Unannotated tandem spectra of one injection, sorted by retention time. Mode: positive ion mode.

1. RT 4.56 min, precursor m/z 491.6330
mz: [489.768, 488.474, 484.013, 482.338, 461.387, 417.229, 415.249, 374.197, 362.195, 351.216, 331.809, 282.928, 248.885, 221.139]
intensity: [77, 74, 88, 82, 72, 89, 89, 73, 100, 78, 73, 78, 72, 74]

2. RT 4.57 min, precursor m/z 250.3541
mz: [233.959, 231.095, 215.989, 205.047, 203.086, 191.039, 189.045, 188.958, 166.976, 153.030, 131.000, 119.025, 113.027, 109.933]
intensity: [96, 94, 83, 70, 63, 74, 67, 63, 72, 100, 87, 78, 81, 67]

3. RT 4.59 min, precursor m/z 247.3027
mz: [245.201, 245.100, 227.117, 221.077, 220.956, 147.113]
intensity: [100, 100, 100, 59, 56, 100]

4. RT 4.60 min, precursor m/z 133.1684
mz: [108.870, 101.013, 96.000, 78.909]
intensity: [64, 86, 80, 100]

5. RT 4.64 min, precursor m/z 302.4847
mz: [267.249, 267.168, 266.246, 264.230, 249.218, 237.239, 236.238, 229.161, 208.077, 201.199, 200.199, 185.102, 174.021, 173.083]
intensity: [43, 24, 100, 23, 27, 21, 21, 24, 31, 21, 22, 23, 26, 21]

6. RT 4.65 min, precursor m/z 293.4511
mz: [291.171, 277.139, 273.241, 236.134, 231.131, 211.072, 183.091, 180.073, 161.136, 160.131, 140.109, 113.979, 82.968]
intensity: [53, 27, 45, 35, 34, 50, 44, 43, 76, 100, 45, 45, 47]

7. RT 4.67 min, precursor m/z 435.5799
mz: [433.216, 417.258, 416.214, 367.089, 361.125, 360.350, 347.179, 325.167, 306.167, 251.128, 235.089, 223.091, 193.021, 181.046]
intensity: [91, 69, 76, 98, 75, 100, 69, 78, 82, 71, 91, 75, 93, 82]

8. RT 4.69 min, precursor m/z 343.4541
mz: [327.205, 313.200, 308.178, 296.048, 288.210, 281.131, 279.093, 278.054, 241.235, 240.230, 214.900, 171.099, 163.076, 123.119]
intensity: [22, 25, 28, 27, 23, 24, 26, 27, 29, 100, 22, 26, 24, 29]

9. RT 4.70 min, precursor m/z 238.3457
mz: [194.978, 194.153, 193.951, 191.221, 179.073, 150.091, 131.002]
intensity: [100, 9, 93, 29, 53, 71, 80]

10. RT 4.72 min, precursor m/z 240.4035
mz: [237.864, 229.061, 200.004, 197.008, 186.091, 172.805, 171.024, 131.066, 126.974, 75.100]
intensity: [27, 49, 68, 63, 100, 58, 71, 61, 49, 90]

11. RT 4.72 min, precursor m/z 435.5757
mz: [433.290, 433.255, 433.201, 377.235, 371.228, 366.273, 339.342, 320.096, 295.186, 249.148, 242.111, 231.291, 135.006, 134.058]
intensity: [66, 92, 74, 71, 71, 68, 73, 79, 69, 73, 100, 76, 73, 69]

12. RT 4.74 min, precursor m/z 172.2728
mz: [160.808, 158.971, 150.015, 133.030, 132.004, 130.041, 130.007, 128.101, 120.986, 105.954, 95.051]
intensity: [62, 85, 63, 62, 72, 41, 54, 25, 66, 100, 71]

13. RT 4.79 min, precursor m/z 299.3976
mz: [297.167, 280.170, 264.116, 257.246, 242.030, 240.233, 239.261, 214.080, 188.143, 131.002, 126.987, 101.092, 97.033, 88.067]
intensity: [29, 26, 35, 52, 23, 100, 27, 29, 30, 35, 25, 35, 42, 27]

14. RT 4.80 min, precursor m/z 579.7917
mz: [562.596, 561.039, 538.306, 496.295, 492.235, 480.027, 438.514, 422.028, 401.768, 391.973, 351.301, 265.163, 177.112, 168.104]
intensity: [92, 95, 89, 97, 92, 97, 98, 100, 90, 94, 92, 90, 89, 98]

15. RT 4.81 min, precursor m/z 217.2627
mz: [215.093, 200.798, 177.003, 175.001, 174.113, 77.910]
intensity: [86, 56, 73, 100, 88, 98]

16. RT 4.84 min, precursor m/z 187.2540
mz: [164.017, 163.942, 163.121, 148.848, 147.062, 144.989, 138.978, 104.050]
intensity: [65, 96, 75, 33, 100, 77, 77, 88]

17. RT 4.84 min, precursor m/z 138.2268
mz: [136.138, 136.110, 124.112, 122.107, 121.102, 108.082, 106.071, 105.071, 101.970, 98.939]
intensity: [84, 65, 75, 59, 56, 100, 70, 68, 75, 54]

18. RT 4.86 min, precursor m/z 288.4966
mz: [273.222, 270.284, 240.879, 238.142, 217.200, 212.117, 196.176, 191.005, 175.190, 160.129, 156.084, 146.120, 117.066, 109.100]
intensity: [100, 51, 52, 50, 58, 51, 56, 51, 59, 50, 51, 52, 55, 50]

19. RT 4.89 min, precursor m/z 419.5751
mz: [417.262, 401.248, 399.198, 398.225, 372.910, 335.152, 303.992, 270.863, 250.045, 243.048, 227.055, 203.022, 148.939, 123.929]
intensity: [64, 87, 73, 80, 87, 64, 100, 64, 65, 75, 64, 78, 89, 67]

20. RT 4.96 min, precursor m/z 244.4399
mz: [226.245, 213.075, 210.063, 201.132, 182.852, 135.076, 135.007, 128.064]
intensity: [56, 73, 69, 88, 42, 92, 94, 100]

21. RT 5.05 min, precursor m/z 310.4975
mz: [299.673, 295.216, 268.073, 265.159, 252.896, 248.006, 239.133, 229.106, 228.950, 221.036, 219.020, 208.092, 184.024, 139.075]
intensity: [92, 65, 75, 91, 75, 81, 100, 62, 65, 56, 70, 71, 86, 68]

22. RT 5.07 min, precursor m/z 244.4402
mz: [238.162, 226.946, 226.096, 214.012, 198.985, 193.077, 175.005, 149.067, 134.019, 132.966, 102.938]
intensity: [94, 65, 75, 81, 90, 81, 87, 100, 94, 81, 92]

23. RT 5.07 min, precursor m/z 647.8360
mz: [646.309, 604.096, 599.576, 591.318, 591.139, 558.168, 533.204, 428.898, 353.232, 339.210, 279.808, 237.766, 124.084, 84.954]
intensity: [68, 53, 53, 100, 48, 46, 46, 48, 44, 53, 76, 47, 71, 67]

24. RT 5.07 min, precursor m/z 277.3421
mz: [275.082, 244.156, 236.155, 235.950, 235.013, 233.980, 217.971, 211.800, 180.891, 149.024, 127.109, 111.118]
intensity: [61, 48, 55, 39, 48, 89, 75, 100, 63, 70, 84, 84]

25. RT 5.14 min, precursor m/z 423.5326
mz: [421.746, 421.231, 412.235, 407.302, 406.190, 406.154, 356.690, 335.937, 296.036, 206.933, 178.208, 176.071, 171.148, 166.806]
intensity: [72, 77, 92, 88, 100, 68, 85, 72, 72, 72, 72, 80, 75, 85]

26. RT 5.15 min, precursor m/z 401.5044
mz: [399.247, 399.199, 391.242, 372.001, 357.239, 357.149, 352.655, 310.984, 258.171, 211.066, 171.137, 127.111, 109.868, 109.065]
intensity: [49, 49, 58, 47, 50, 65, 70, 58, 57, 64, 100, 55, 59, 53]

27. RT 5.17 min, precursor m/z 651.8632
mz: [650.356, 650.037, 640.052, 629.860, 496.277, 441.945, 361.792, 355.009, 335.135, 235.873, 225.037, 207.137, 186.183, 180.077]
intensity: [54, 100, 54, 59, 56, 49, 47, 52, 49, 48, 46, 61, 45, 52]

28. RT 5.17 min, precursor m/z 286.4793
mz: [284.297, 269.266, 269.223, 268.262, 267.190, 263.724, 247.001, 245.113, 214.083, 195.152, 144.100, 131.004, 123.080, 92.003]
intensity: [18, 44, 25, 100, 22, 21, 25, 20, 21, 16, 25, 33, 25, 3]

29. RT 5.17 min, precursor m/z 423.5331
mz: [421.251, 406.190, 405.020, 384.187, 359.039, 344.133, 332.115, 330.909, 293.123, 201.091, 171.131, 150.928, 137.071, 133.084]
intensity: [81, 73, 75, 73, 100, 81, 92, 71, 73, 70, 70, 81, 90, 68]

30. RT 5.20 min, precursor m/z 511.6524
mz: [509.275, 507.208, 464.990, 451.278, 449.096, 448.994, 418.178, 373.233, 341.212, 260.956, 245.134, 235.936, 199.126, 135.003]
intensity: [100, 66, 69, 68, 68, 71, 94, 74, 75, 72, 89, 71, 82, 82]

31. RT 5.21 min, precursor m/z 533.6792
mz: [530.298, 518.149, 497.349, 470.890, 458.900, 351.240, 329.181, 305.138, 301.110, 231.090, 225.111, 219.048, 171.137, 133.082]
intensity: [79, 80, 69, 97, 71, 85, 100, 87, 66, 79, 67, 75, 71, 69]

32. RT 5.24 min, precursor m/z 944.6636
mz: [883.576, 860.144, 856.512, 848.142, 822.641, 772.058, 707.961, 612.987, 512.927, 474.840, 395.000, 283.080, 272.979, 247.019]
intensity: [71, 73, 71, 83, 75, 71, 87, 85, 77, 71, 79, 100, 100, 73]

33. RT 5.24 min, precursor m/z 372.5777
mz: [370.268, 353.271, 346.120, 325.165, 313.213, 305.180, 268.270, 268.166, 266.023, 254.250, 253.214, 131.001, 109.050, 107.970]
intensity: [71, 77, 87, 71, 100, 86, 73, 71, 98, 84, 80, 86, 82, 80]

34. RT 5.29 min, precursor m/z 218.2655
mz: [216.201, 204.957, 201.090, 173.102, 159.965, 135.994]
intensity: [93, 59, 33, 66, 100, 75]

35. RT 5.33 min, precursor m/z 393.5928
mz: [378.361, 374.305, 355.283, 354.808, 354.423, 335.300, 317.177, 316.951, 268.262, 264.156, 247.065, 217.041, 194.163, 109.101]
intensity: [81, 83, 75, 100, 92, 81, 68, 80, 68, 68, 81, 88, 64, 100]

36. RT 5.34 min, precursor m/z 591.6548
mz: [589.334, 574.365, 572.279, 569.308, 499.151, 420.421, 353.236, 325.146, 247.055, 241.156, 229.059, 207.104, 174.033, 137.056]
intensity: [87, 79, 75, 100, 85, 89, 77, 72, 72, 74, 74, 89, 77, 79]

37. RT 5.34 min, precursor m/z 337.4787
mz: [335.218, 335.181, 332.876, 328.224, 295.186, 275.162, 270.977, 234.112, 197.814, 182.119, 166.171, 139.083, 131.001, 116.058]
intensity: [100, 52, 46, 58, 54, 40, 70, 32, 39, 51, 7, 56, 44, 55]

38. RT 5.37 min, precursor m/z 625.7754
mz: [623.352, 603.646, 482.231, 470.663, 456.140, 433.293, 310.235, 299.963, 265.165, 221.157, 199.128, 184.167, 181.049, 164.919]
intensity: [39, 48, 37, 48, 40, 41, 100, 37, 45, 49, 54, 38, 39, 41]

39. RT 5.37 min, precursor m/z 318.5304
mz: [316.321, 316.231, 300.288, 292.049, 283.300, 282.278, 277.149, 277.086, 250.929, 221.196, 146.191, 97.993, 97.007, 95.981]
intensity: [37, 29, 100, 23, 35, 53, 23, 25, 28, 32, 20, 27, 23, 22]

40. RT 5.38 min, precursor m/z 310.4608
mz: [293.248, 291.200, 274.130, 272.926, 268.259, 255.043, 248.951, 245.996, 245.151, 232.225, 191.108, 187.800, 183.135, 155.071]
intensity: [89, 68, 100, 66, 87, 94, 74, 74, 89, 74, 74, 89, 83, 77]

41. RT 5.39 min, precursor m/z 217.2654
mz: [201.163, 185.967, 172.004, 167.088, 160.945, 148.001, 143.989, 135.032, 129.978, 128.991]
intensity: [66, 49, 19, 76, 54, 42, 100, 40, 70, 22]

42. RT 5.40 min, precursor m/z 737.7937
mz: [735.410, 734.404, 733.919, 710.412, 701.347, 664.191, 601.464, 581.923, 548.272, 452.863, 437.279, 333.235, 322.900, 277.965]
intensity: [74, 93, 80, 85, 87, 100, 74, 78, 72, 72, 78, 76, 80, 70]

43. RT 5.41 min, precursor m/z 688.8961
mz: [688.906, 686.391, 685.924, 675.431, 655.885, 655.396, 641.373, 565.346, 511.323, 298.130, 169.123, 169.071, 155.962, 109.940]
intensity: [100, 72, 71, 95, 77, 71, 72, 71, 100, 78, 89, 86, 74, 66]

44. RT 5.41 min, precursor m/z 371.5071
mz: [369.261, 354.932, 311.267, 310.229, 304.033, 297.704, 287.947, 273.103, 269.269, 268.262, 249.834, 215.178, 195.996, 171.030]
intensity: [21, 28, 20, 22, 20, 29, 23, 19, 20, 100, 23, 20, 21, 18]

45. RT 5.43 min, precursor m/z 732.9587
mz: [731.409, 730.419, 730.188, 699.366, 657.577, 643.828, 573.969, 538.085, 360.032, 248.044, 227.144, 163.092, 158.015, 112.017]
intensity: [100, 65, 55, 48, 55, 45, 44, 58, 85, 44, 45, 53, 58, 53]

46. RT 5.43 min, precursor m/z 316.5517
mz: [313.161, 291.173, 269.263, 268.953, 268.265, 257.933, 215.070, 187.122, 183.057, 173.191, 167.105, 134.981, 128.953, 111.101]
intensity: [58, 71, 52, 55, 51, 58, 49, 49, 62, 55, 51, 60, 73, 100]

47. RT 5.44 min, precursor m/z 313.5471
mz: [311.136, 295.237, 279.236, 270.276, 268.259, 250.901, 250.230, 237.993, 193.041, 168.877, 151.071, 145.070, 133.978, 88.993]
intensity: [83, 73, 56, 100, 58, 63, 68, 78, 78, 59, 80, 83, 81, 63]

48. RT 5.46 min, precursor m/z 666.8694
mz: [665.364, 663.898, 640.767, 633.887, 575.786, 540.311, 501.914, 469.218, 459.303, 324.174, 283.176, 265.172, 199.171, 101.025]
intensity: [100, 66, 73, 68, 74, 68, 73, 68, 61, 77, 58, 65, 84, 75]

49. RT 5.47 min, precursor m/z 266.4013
mz: [247.237, 241.106, 223.037, 199.005, 135.000, 128.064, 127.107, 111.116, 110.107, 109.101]
intensity: [100, 100, 70, 94, 88, 18, 92, 72, 94, 96]

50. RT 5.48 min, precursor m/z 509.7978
mz: [464.108, 449.709, 376.977, 316.908, 299.161, 267.221, 266.246, 266.209, 263.090, 231.150, 190.872, 142.095, 135.005, 119.087]
intensity: [27, 31, 27, 30, 26, 28, 31, 100, 33, 30, 27, 27, 29, 29]

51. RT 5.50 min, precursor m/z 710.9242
mz: [708.493, 708.420, 708.186, 707.074, 688.043, 687.026, 630.356, 601.366, 528.351, 437.212, 342.059, 273.133, 189.120, 133.088]
intensity: [68, 100, 70, 47, 57, 57, 44, 43, 44, 45, 52, 43, 44, 46]

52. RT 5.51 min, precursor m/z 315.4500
mz: [313.317, 281.244, 272.019, 268.264, 263.293, 263.232, 254.964, 253.086, 227.904, 217.123, 173.081, 170.874, 149.060, 106.084]
intensity: [100, 26, 28, 29, 34, 32, 31, 34, 26, 36, 34, 30, 26, 47]

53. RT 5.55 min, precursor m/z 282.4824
mz: [266.294, 264.139, 253.267, 252.269, 223.177, 221.113, 211.201, 193.135, 150.192, 125.098, 121.029]
intensity: [50, 59, 39, 100, 57, 45, 51, 48, 50, 64, 52]

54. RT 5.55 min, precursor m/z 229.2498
mz: [227.153, 208.995, 182.019, 175.853, 152.053, 151.041, 144.991, 140.006, 138.059, 129.953, 129.174, 123.053, 95.052, 92.004]
intensity: [20, 15, 32, 23, 15, 100, 17, 25, 24, 19, 21, 21, 25, 27]

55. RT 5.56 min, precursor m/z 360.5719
mz: [343.252, 324.252, 306.208, 270.263, 255.233, 250.085, 247.043, 226.949, 215.148, 209.084, 168.053, 165.100, 132.098, 127.078]
intensity: [62, 81, 75, 87, 75, 64, 72, 62, 87, 91, 85, 100, 81, 79]

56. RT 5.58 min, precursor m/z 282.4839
mz: [267.178, 267.035, 264.282, 262.947, 253.279, 249.224, 242.963, 223.986, 223.132, 221.252, 209.948, 199.027, 163.150]
intensity: [56, 58, 51, 68, 38, 79, 68, 18, 51, 80, 85, 100, 80]

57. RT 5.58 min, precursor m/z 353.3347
mz: [351.293, 351.215, 351.178, 331.294, 318.169, 313.865, 311.139, 289.017, 285.047, 278.226, 267.031, 238.100, 187.078, 134.988]
intensity: [47, 47, 28, 38, 36, 54, 26, 37, 32, 42, 100, 39, 38, 30]

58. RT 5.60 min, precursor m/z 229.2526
mz: [197.908, 186.956, 180.936, 170.949, 159.107, 152.039, 151.039, 143.076, 136.951, 123.975, 108.021, 107.965, 105.032, 95.046]
intensity: [19, 22, 25, 18, 23, 48, 100, 22, 24, 26, 21, 26, 20, 20]

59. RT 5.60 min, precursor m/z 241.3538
mz: [239.087, 231.053, 229.097, 214.078, 210.943, 208.130, 203.114, 203.021, 199.170, 193.124, 182.898, 177.040, 123.115]
intensity: [51, 73, 65, 14, 36, 36, 92, 25, 71, 57, 16, 100, 63]

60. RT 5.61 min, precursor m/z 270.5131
mz: [253.216, 242.114, 231.943, 211.976, 209.038, 169.050, 165.978, 161.141, 158.191, 126.137]
intensity: [73, 76, 64, 73, 76, 85, 100, 96, 67, 73]

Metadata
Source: Homo sapiens
MS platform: maXis
Preparation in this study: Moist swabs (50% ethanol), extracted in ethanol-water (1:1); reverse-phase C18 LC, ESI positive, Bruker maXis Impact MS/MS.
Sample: extract: ethanol-water (1:1); clinical group: healthy; material: skin swab; method: electrospray ionization (positive), C18 reverse phase, maXis Impact
Project: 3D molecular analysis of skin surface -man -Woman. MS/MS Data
